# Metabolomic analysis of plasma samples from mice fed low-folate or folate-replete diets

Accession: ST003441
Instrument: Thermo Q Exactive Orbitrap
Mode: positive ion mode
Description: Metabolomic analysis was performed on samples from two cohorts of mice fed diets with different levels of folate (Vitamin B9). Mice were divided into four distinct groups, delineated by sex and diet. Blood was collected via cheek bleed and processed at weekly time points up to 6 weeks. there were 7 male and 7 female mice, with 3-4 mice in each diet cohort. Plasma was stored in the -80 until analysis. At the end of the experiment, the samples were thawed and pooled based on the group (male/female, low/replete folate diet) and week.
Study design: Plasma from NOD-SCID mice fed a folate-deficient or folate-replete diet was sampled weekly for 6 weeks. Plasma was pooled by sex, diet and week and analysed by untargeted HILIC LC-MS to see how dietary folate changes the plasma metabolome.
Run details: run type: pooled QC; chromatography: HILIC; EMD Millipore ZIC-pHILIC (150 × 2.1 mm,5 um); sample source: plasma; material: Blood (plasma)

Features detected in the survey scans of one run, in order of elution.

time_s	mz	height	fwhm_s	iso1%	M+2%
536	988.809	4.4e5	13	-	-
537	714.375	9.1e5	18	-	-
537	259.107	8.0e5	14	-	-
537	135.096	5.4e5	8	-	-
537	117.076	4.8e5	22	-	-
538	468.141	8.4e5	10	-	-
538	87.079	7.0e5	10	-	-
538	156.069	6.5e5	13	-	-
538	156.129	5.3e5	8	-	-
538	284.106	5.3e5	13	-	-
538	115.050	5.3e5	7	-	-
539	781.761	1.1e6	8	-	-
539	829.380	8.5e5	10	-	-
539	822.906	7.9e5	8	-	-
539	72.055	7.7e5	10	-	-
539	361.087	3.8e5	10	-	-
540	968.583	9.6e5	18	-	-
542	710.830	8.9e5	21	-	-
542	114.055	3.9e5	10	-	-
543	652.344	9.4e5	17	-	-
543	781.661	8.3e5	9	-	-
543	781.911	8.2e5	18	-	-
543	83.060	8.1e5	25	-	-
543	970.364	6.0e5	16	-	-
543	873.729	5.8e5	7	-	-
544	790.888	1.1e6	5	-	-
544	823.012	9.0e5	12	-	-
544	749.941	9.0e5	10	-	-
544	751.393	7.1e5	3	-	-
544	750.200	6.9e5	8	-	-
544	393.106	5.5e5	10	-	-
544	970.587	4.9e5	21	-	-
544	165.081	4.0e5	9	-	-
544	170.092	3.8e5	37	-	-
544	156.085	3.8e5	6	-	-
545	751.545	7.4e5	9	-	-
545	156.071	7.2e5	8	-	-
545	327.140	5.3e5	12	-	-
545	744.774	4.9e5	16	-	-
545	158.154	4.0e5	50	-	-
545	457.171	4.0e5	6	-	-
546	495.075	8.1e5	12	-	-
546	156.082	6.3e5	22	-	-
546	252.078	6.1e5	14	-	-
546	785.586	5.3e5	34	-	-
546	788.012	5.1e5	8	-	-
546	968.807	4.8e5	21	-	-
546	743.743	4.1e5	13	-	-
546	82.052	3.8e5	12	-	-
546	212.103	3.7e5	12	-	-
546	374.091	3.7e5	6	-	-
546	433.331	3.4e5	126	-	-
546	143.019	3.2e5	6	-	-
547	759.211	7.6e5	14	-	-
547	970.475	7.5e5	8	-	-
547	186.106	6.9e5	10	-	-
547	807.570	4.4e5	32	-	-
547	435.057	3.9e5	6	-	-
547	579.150	3.5e5	9	-	-
547	652.212	3.4e5	12	-	-
548	469.078	1.1e6	12	-	-
548	112.087	8.7e5	126	-	-
548	383.115	7.9e5	9	-	-
548	323.000	7.5e5	9	-	-
548	406.079	6.1e5	28	-	-
548	221.063	4.3e5	7	-	-
548	236.073	4.2e5	16	-	-
548	162.076	4.1e5	22	-	-
548	468.082	3.5e5	7	-	-
548	762.589	3.3e5	32	-	-
548	200.044	3.2e5	7	-	-
548	809.585	3.1e5	14	-	-
550	781.711	1.1e6	9	-	-
550	198.097	9.6e5	12	-	-
550	235.080	7.2e5	16	-	-
550	293.705	6.8e5	10	-	-
550	247.129	6.4e5	8	-	-
550	219.026	6.1e5	13	-	-
550	212.106	5.2e5	10	-	-
550	487.089	4.5e5	8	-	-
550	290.076	4.1e5	8	-	-
550	703.573	4.1e5	29	-	-
550	970.257	3.8e5	6	-	-
550	85.028	3.7e5	10	-	-
550	494.078	3.5e5	9	-	-
550	276.074	3.3e5	5	-	-
550	215.094	3.1e5	14	-	-
551	750.393	8.6e5	10	-	-
551	822.959	5.9e5	7	-	-
551	323.094	5.5e5	13	-	-
551	249.144	4.9e5	8	-	-
551	716.240	4.3e5	12	-	-
551	145.050	4.0e5	10	-	-
551	419.079	3.3e5	6	-	-
551	813.617	2.8e5	31	-	-
552	744.632	7.9e5	17	-	-
552	789.618	4.9e5	22	-	-
552	743.637	4.2e5	9	-	-
552	345.077	3.2e5	10	-	-
553	750.343	4.9e5	9	-	-
553	144.066	3.9e5	22	-	-
553	829.276	3.7e5	9	-	-
553	286.151	3.6e5	10	-	-
553	826.111	2.5e5	8	-	-
554	968.473	6.2e5	6	-	-
554	835.602	5.8e5	23	-	-
554	228.196	2.7e5	16	-	-
555	132.102	1.0e6	13	-	-
555	357.107	9.0e5	8	-	-
555	868.512	6.1e5	13	-	-
555	161.092	3.4e5	12	-	-
557	130.042	4.7e5	10	-	-
557	130.058	4.3e5	12	-	-
557	716.282	4.2e5	7	-	-
557	147.086	3.6e5	12	-	-
557	154.100	3.3e5	8	-	-
558	191.040	1.0e6	7	-	-
558	787.861	8.2e5	8	-	-
558	652.255	6.9e5	7	-	-
558	716.192	6.5e5	9	-	-
558	710.917	5.8e5	12	-	-
559	315.127	5.1e5	8	-	-
559	875.232	5.0e5	13	-	-
559	315.115	4.3e5	6	-	-
559	166.098	4.1e5	122	-	-
559	225.054	3.7e5	17	-	-
559	147.065	3.0e5	7	-	-
559	202.180	2.7e5	100	-	-
560	110.027	5.0e5	14	-	-
560	652.300	4.5e5	10	-	-
560	189.114	2.4e5	84	-	-
561	681.811	5.8e5	17	-	-
561	873.423	5.7e5	12	-	-
561	177.123	5.6e5	15	-	-
561	85.052	3.0e5	6	-	-
562	173.092	9.8e5	13	-	-
562	358.164	9.6e5	13	-	-
562	293.145	7.0e5	12	-	-
564	751.444	4.2e5	13	-	-
564	103.955	3.5e5	105	-	-
565	522.120	7.3e5	7	-	-
565	710.740	6.4e5	12	-	-
565	683.177	6.2e5	10	-	-
565	750.297	5.1e5	16	-	-
565	212.106	4.1e5	10	-	-
565	970.364	3.3e5	22	-	-
565	127.087	3.2e5	12	-	-
565	165.114	2.9e5	129	-	-
566	147.072	7.4e5	5	-	-
566	744.868	3.8e5	10	-	-
566	751.543	3.8e5	13	-	-
566	774.077	2.7e5	13	-	-
567	523.048	1.0e6	14	-	-
567	360.149	5.6e5	12	-	-
567	775.072	3.9e5	13	-	-
567	795.058	3.5e5	13	-	-
567	127.021	3.1e5	7	-	-
567	152.128	2.6e5	101	-	-
568	108.011	6.1e5	12	-	-
568	167.049	5.6e5	12	-	-
568	161.128	3.2e5	10	-	-
568	325.113	2.2e5	6	-	-
569	194.085	4.0e5	115	-	-
569	782.064	3.6e5	9	-	-
569	248.170	1.7e5	20	-	-
571	501.066	6.3e5	8	-	-
571	87.055	6.1e5	12	-	-
571	338.155	4.5e5	10	-	-
571	273.018	3.9e5	14	-	-
571	212.105	3.5e5	9	-	-
571	683.268	3.2e5	18	-	-
571	376.051	3.0e5	8	-	-
571	381.079	2.6e5	9	-	-
571	710.922	2.1e5	9	-	-
572	744.775	8.8e5	10	-	-
572	398.032	8.2e5	16	-	-
572	823.012	6.3e5	6	-	-
572	212.085	5.3e5	125	-	-
572	822.802	4.6e5	9	-	-
572	822.960	4.2e5	12	-	-
572	116.034	2.8e5	9	-	-
572	648.061	2.0e5	6	-	-
572	316.982	1.8e5	12	-	-
573	219.134	4.2e5	12	-	-
573	781.661	4.1e5	8	-	-
573	268.103	3.6e5	11	-	-
573	576.193	2.5e5	13	-	-
574	295.096	4.3e5	8	-	-
574	868.679	2.7e5	12	-	-
574	157.074	2.3e5	23	-	-
574	130.159	2.2e5	57	-	-
574	385.003	1.5e5	8	-	-
574	189.087	1.4e5	9	-	-
575	126.103	9.6e5	62	-	-
575	822.855	3.8e5	18	-	-
575	420.015	3.4e5	19	-	-
575	109.101	1.9e5	77	-	-
575	400.244	1.6e5	19	-	-
575	199.181	1.5e5	7	-	-
575	234.145	1.5e5	7	-	-
576	104.071	7.7e5	21	-	-
576	716.329	3.5e5	14	-	-
576	743.686	2.0e5	13	-	-
576	212.081	2.0e5	20	-	-
576	288.119	1.8e5	5	-	-
576	87.044	1.6e5	7	-	-
576	148.133	1.5e5	5	-	-
578	226.116	3.7e5	11	-	-
578	823.119	3.3e5	14	-	-
578	715.757	2.6e5	13	-	-
578	787.763	2.1e5	13	-	-
578	100.076	2.1e5	20	-	-
578	714.135	2.1e5	5	-	-
578	875.129	1.8e5	9	-	-
579	168.069	5.1e5	8	-	-
579	803.290	2.9e5	8	-	-
579	242.125	2.4e5	19	-	-
579	307.026	2.1e5	15	-	-
579	873.628	1.9e5	9	-	-
579	213.123	1.9e5	14	-	-
579	313.176	1.6e5	15	-	-
580	190.071	3.3e5	11	-	-
580	829.173	2.1e5	9	-	-
580	212.054	2.1e5	6	-	-
580	178.059	2.1e5	11	-	-
580	750.582	1.8e5	12	-	-
580	203.114	1.8e5	7	-	-
580	162.076	1.4e5	8	-	-
580	128.954	1.1e5	5	-	-
581	168.044	2.7e5	8	-	-
581	787.712	2.3e5	8	-	-
581	405.199	1.9e5	12	-	-
581	132.102	1.5e5	6	-	-
581	185.032	1.3e5	13	-	-
582	780.550	2.7e5	12	-	-
582	260.074	2.5e5	15	-	-
582	191.040	1.9e5	6	-	-
582	173.154	1.3e5	8	-	-
582	126.074	1.1e5	6	-	-
583	178.134	8.9e5	62	-	-
583	899.920	8.5e5	18	-	-
583	241.079	4.9e5	9	-	-
583	781.961	3.6e5	19	-	-
583	750.151	3.5e5	11	-	-
583	716.284	3.2e5	11	-	-
583	653.606	2.2e5	13	-	-
583	193.134	1.5e5	15	-	-
585	255.134	2.5e5	11	-	-
585	266.123	2.2e5	8	-	-
585	202.071	2.2e5	11	-	-
585	836.609	1.9e5	19	-	-
586	155.107	3.0e5	114	-	-
586	445.165	1.9e5	9	-	-
586	158.081	1.6e5	11	-	-
586	290.269	1.4e5	11	-	-
587	88.039	9.3e5	11	-	-
587	245.161	8.3e5	22	-	-
587	606.942	7.6e5	14	119	-
587	150.014	4.9e5	11	-	-
587	212.106	4.5e5	26	-	-
587	910.406	2.7e5	20	-	-
587	327.008	2.1e5	29	-	-
587	809.585	1.9e5	26	-	-
587	92.046	1.9e5	6	-	-
587	203.223	1.7e5	14	-	-
587	743.491	1.5e5	5	-	-
588	288.074	1.0e6	12	-	-
588	900.421	3.7e5	15	-	-
588	215.094	3.3e5	42	-	-
588	310.056	3.3e5	8	-	-
588	710.785	2.8e5	15	-	-
588	175.108	2.7e5	8	-	-
588	384.115	2.5e5	9	-	-
588	79.043	2.3e5	6	-	-
588	150.076	2.1e5	5	-	-
588	212.014	2.0e5	31	-	-
588	101.035	1.9e5	7	-	-
588	237.911	1.6e5	18	-	-
589	329.149	8.3e5	9	-	-
589	216.063	6.5e5	9	-	-
589	781.812	6.3e5	7	-	-
589	238.045	3.9e5	11	-	-
589	710.693	2.0e5	6	-	-
591	968.584	3.2e5	22	-	-
591	423.183	2.5e5	24	-	-
591	853.495	2.1e5	11	-	-
591	212.177	2.0e5	83	-	-
591	257.149	1.7e5	20	-	-
592	751.394	2.6e5	12	-	-
592	873.828	2.0e5	8	-	-
593	744.490	3.8e5	13	-	-
593	152.047	3.6e5	98	-	-
593	164.092	2.9e5	13	-	-
593	873.132	2.8e5	13	-	-
593	787.713	2.7e5	8	-	-
593	803.406	2.4e5	8	-	-
593	259.140	2.3e5	7	-	-
594	107.065	4.4e5	11	-	-
594	199.082	3.7e5	13	-	-
594	192.024	2.8e5	11	-	-
594	216.057	2.8e5	9	-	-
594	708.279	2.7e5	25	-	-
594	140.118	2.1e5	51	-	-
594	207.124	2.0e5	28	-	-
594	782.779	1.8e5	16	-	-
595	387.190	8.7e5	14	-	-
595	130.098	7.9e5	13	-	-
595	744.632	6.4e5	13	-	-
595	781.764	6.0e5	15	-	-
595	89.055	5.2e5	11	-	-
595	744.441	4.4e5	21	-	-
595	158.093	4.4e5	12	-	-
595	708.325	4.3e5	18	-	-
595	149.057	2.9e5	9	-	-
595	153.071	2.7e5	12	-	-
595	105.954	1.7e5	77	-	-
595	968.807	1.7e5	18	-	-
596	177.101	9.9e5	13	-	-
596	141.066	9.5e5	13	-	-
596	160.074	9.3e5	13	-	-
596	133.097	8.6e5	13	-	-
596	200.103	8.4e5	13	-	-
596	351.198	7.9e5	8	-	-
596	791.269	5.1e5	12	-	-
596	683.361	4.2e5	5	-	-
596	212.105	3.9e5	19	-	-
596	142.050	3.7e5	13	-	-
596	181.058	3.7e5	13	-	-
596	826.270	3.3e5	8	-	-
596	262.051	3.2e5	27	-	-
596	710.647	2.7e5	7	-	-
596	781.661	2.6e5	25	-	-
596	365.207	2.2e5	85	-	-
598	750.345	3.7e5	7	-	-
598	153.064	2.8e5	9	-	-
598	254.080	2.7e5	9	-	-
598	206.055	2.6e5	16	-	-
598	86.060	2.5e5	64	-	-
598	111.055	2.2e5	59	-	-
599	159.082	7.0e5	12	-	-
599	246.145	4.6e5	12	-	-
599	409.172	4.4e5	13	-	-
599	744.726	4.0e5	18	-	-
599	716.238	3.9e5	18	-	-
599	781.712	2.9e5	9	-	-
599	803.229	2.5e5	14	-	-
599	332.193	2.2e5	11	-	-
599	248.170	1.7e5	67	-	-
599	313.176	1.7e5	51	-	-
600	716.197	3.5e5	11	-	-
600	159.025	3.2e5	8	-	-
600	279.159	3.0e5	80	-	-
600	822.960	2.9e5	13	-	-
600	168.138	2.1e5	83	-	-
600	290.269	1.9e5	46	-	-
602	285.119	5.9e5	14	-	-
602	212.087	4.6e5	63	-	-
602	357.122	4.0e5	12	-	-
602	193.134	1.7e5	58	-	-
603	715.711	2.4e5	13	-	-
603	750.046	2.1e5	11	-	-
603	710.922	1.7e5	8	-	-
605	750.192	3.7e5	14	-	-
605	744.680	3.5e5	13	-	-
605	184.058	3.5e5	8	-	-
605	123.964	1.7e5	79	-	-
605	101.071	1.5e5	17	-	-
606	74.096	7.2e5	12	-	-
606	183.019	4.2e5	9	-	-
606	98.060	2.8e5	13	-	-
606	750.296	2.5e5	26	-	-
606	121.045	2.3e5	8	-	-
606	178.009	2.3e5	8	-	-
606	206.040	1.8e5	5	-	-
606	136.022	1.6e5	40	-	-
606	173.154	1.4e5	9	-	-
607	134.045	7.7e5	9	-	-
607	92.046	5.4e5	9	-	-
607	88.039	2.7e5	12	-	-
607	327.008	2.3e5	67	-	-
607	77.027	1.5e5	6	-	-
608	365.105	8.1e5	15	-	-
608	782.013	3.0e5	5	-	-
608	710.693	2.6e5	9	-	-
608	822.802	2.5e5	12	-	-
608	360.150	2.1e5	12	-	-
608	271.104	1.7e5	9	-	-
608	207.124	1.6e5	42	-	-
608	154.044	1.3e5	8	-	-
609	98.984	3.5e5	12	-	-
609	680.012	3.0e5	12	-	-
609	216.985	2.5e5	11	-	-
609	750.393	1.8e5	6	-	-
609	714.326	1.8e5	14	-	-
609	311.095	1.4e5	6	-	-
609	125.107	1.3e5	11	-	-
611	173.021	6.0e5	9	-	-
611	195.003	5.7e5	11	-	-
611	333.140	2.2e5	12	-	-
611	250.999	1.3e5	7	-	-
